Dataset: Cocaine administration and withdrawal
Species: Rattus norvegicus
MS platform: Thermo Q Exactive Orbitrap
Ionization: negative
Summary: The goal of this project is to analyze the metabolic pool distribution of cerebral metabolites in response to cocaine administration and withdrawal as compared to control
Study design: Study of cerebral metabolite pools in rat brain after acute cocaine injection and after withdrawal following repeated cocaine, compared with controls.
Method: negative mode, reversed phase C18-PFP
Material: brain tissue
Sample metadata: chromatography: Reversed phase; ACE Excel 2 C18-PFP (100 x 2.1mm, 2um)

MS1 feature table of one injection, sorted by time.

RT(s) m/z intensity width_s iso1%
328 562.9 1.5e7 2 35
328 379.0 1.0e5 2 9
328 365.0 8.9e4 2 -
328 334.3 7.1e4 2 -
328 313.4 4.1e4 3 -
329 640.3 2.9e5 2 50
329 550.4 1.4e5 2 -
329 612.4 1.0e5 3 -
329 614.0 8.8e4 2 -
329 928.1 7.0e4 2 -
329 878.4 5.3e4 4 -
329 661.8 4.8e4 1 -
329 551.0 2.5e5 2 -
329 667.3 5.1e4 2 -
329 269.3 4.5e6 2 17
329 331.3 3.1e6 2 24
329 248.2 2.1e5 2 22
329 647.7 1.9e5 42 -
329 886.6 1.2e5 2 -
329 315.0 5.0e4 4 25
329 726.6 4.4e4 6 -
329 835.0 4.2e4 2 -
329 895.9 4.0e4 4 -
329 632.7 3.9e4 4 -
330 302.5 9.3e4 2 27
330 319.4 6.9e4 2 26
331 205.2 8.7e5 2 17
331 450.3 2.2e5 2 26
331 307.3 8.8e5 2 22
331 476.3 8.8e4 2 -
331 833.6 7.7e4 6 -
331 859.8 4.0e4 4 -
332 858.5 3.8e4 7 -
332 357.4 9.0e4 2 29
333 834.5 5.5e4 8 -
333 295.3 5.7e5 2 19
333 500.4 1.4e5 2 27
334 902.3 6.9e4 46 49
334 476.3 4.3e5 2 31
334 846.8 4.9e4 2 -
335 318.6 3.0e7 2 17
335 637.5 1.1e6 1 36
335 636.5 5.8e5 1 -
335 364.2 5.2e5 2 20
335 634.9 7.6e4 2 -
335 649.7 7.2e4 2 39
335 832.6 5.8e4 10 -
335 431.1 4.0e4 2 -
335 317.7 7.9e6 2 -
335 316.7 1.0e6 2 -
335 635.6 1.5e5 3 -
335 315.6 9.7e4 2 -
335 673.7 3.9e4 27 -
336 602.3 1.9e5 2 39
336 810.6 6.2e4 10 -
336 617.2 4.5e4 3 -
336 873.3 4.7e5 47 -
336 601.6 9.5e4 3 -
336 615.7 9.4e4 2 -
336 616.4 5.3e4 2 -
336 847.3 1.0e5 11 -
337 283.3 2.5e7 2 19
337 567.0 9.6e5 2 27
337 329.0 3.7e5 2 25
337 566.2 2.9e5 2 -
337 861.3 9.4e4 5 -
337 759.6 6.1e4 10 -
337 615.1 5.9e4 1 -
337 930.4 5.3e4 2 67
337 874.3 3.0e5 47 -
337 328.3 7.4e4 2 -
337 831.6 5.5e4 20 -
338 894.9 8.9e4 5 -
338 956.9 4.7e4 5 -
338 726.7 3.9e4 12 -
339 309.3 8.3e5 2 20
339 887.2 2.6e5 6 52
339 363.2 6.4e4 2 -
339 345.3 2.6e5 44 26
339 478.3 2.2e5 2 23
339 392.7 5.1e4 2 32
340 796.4 4.8e4 6 -
340 554.1 7.0e4 2 -
340 568.0 6.0e4 2 43
341 452.3 6.2e4 2 27
341 872.7 1.4e5 6 -
341 297.3 1.1e5 2 -
342 646.6 3.6e5 48 -
343 645.8 6.7e4 16 -
343 561.7 6.0e4 3 29
343 478.4 1.1e6 2 26
344 297.3 1.4e5 2 19
344 618.0 9.0e4 2 23
344 957.0 5.5e4 3 52
344 604.1 5.1e4 2 32
344 695.5 4.2e4 2 70
344 560.6 3.9e4 16 -
346 594.0 1.0e5 2 20
346 580.1 1.0e5 2 34
346 896.1 5.0e4 4 -
346 595.0 3.9e4 3 -
346 389.2 4.0e5 2 20
346 301.2 1.0e5 2 29
346 407.1 5.7e4 2 12
346 315.2 4.7e4 2 19
346 418.5 5.0e4 2 -
349 394.7 1.0e5 3 37
349 277.3 2.3e5 2 23
349 365.2 1.0e5 2 21
349 350.8 9.8e4 2 20
349 394.9 5.6e4 4 -
349 259.3 5.6e4 3 27
350 895.0 7.8e4 13 -
350 891.2 3.8e4 17 -
351 401.0 4.1e4 3 -
352 311.3 7.1e5 2 21
353 253.3 2.3e5 2 20
353 370.8 9.1e4 3 21
353 327.0 6.5e4 3 20
354 648.7 7.3e4 45 -
354 368.4 4.0e4 2 21
354 445.5 1.1e5 32 -
355 415.2 5.1e4 3 25
355 556.1 3.9e4 2 16
356 480.3 3.6e5 2 33
356 279.3 5.2e4 3 -
357 862.3 5.6e4 21 -
357 367.5 4.1e4 4 -
357 409.2 4.8e4 3 -
357 956.9 4.0e4 9 -
358 303.3 3.1e5 2 19
358 376.9 7.8e4 4 39
358 391.2 3.4e5 2 26
358 285.3 2.6e5 2 19
358 420.7 1.5e5 2 34
358 377.1 1.2e5 3 24
358 849.4 4.2e4 27 -
358 659.6 6.4e4 11 -
359 965.4 6.2e4 5 54
359 965.1 7.0e4 3 48
360 582.2 1.4e5 2 34
360 596.1 1.3e5 2 36
360 396.1 4.9e4 3 -
360 395.5 4.5e4 3 -
361 279.3 6.4e5 3 18
361 396.8 2.6e5 3 26
361 352.9 2.3e5 3 19
361 859.8 5.8e4 9 -
361 672.7 4.9e4 40 -
361 979.0 4.2e4 11 84
361 894.7 5.0e4 5 -
363 860.4 8.1e4 19 -
363 446.5 4.9e4 31 -
364 417.3 1.0e5 3 33
364 329.3 4.1e4 3 -
365 886.6 1.2e5 4 -
365 403.4 4.7e4 12 30
366 850.4 4.2e4 25 -
366 978.5 3.9e4 13 -
367 889.3 9.0e4 29 -
367 848.4 6.0e4 31 -
368 810.7 6.0e4 38 69
368 979.0 4.4e4 4 -
368 409.4 1.6e5 4 27
368 894.7 4.3e4 4 -
368 890.2 7.2e4 25 -
368 877.4 6.9e4 31 -
369 875.3 1.9e5 46 -
369 925.9 4.3e4 6 -
369 305.3 3.9e4 3 24
369 895.1 5.8e4 17 -
370 925.2 6.9e4 4 38
371 645.7 4.9e4 11 -
372 876.3 1.5e5 31 -
372 846.9 4.7e4 4 -
372 863.7 4.5e4 4 -
372 896.2 4.4e4 17 -
372 863.4 4.3e4 7 55
373 281.3 6.9e4 3 27
376 400.9 4.9e4 4 8
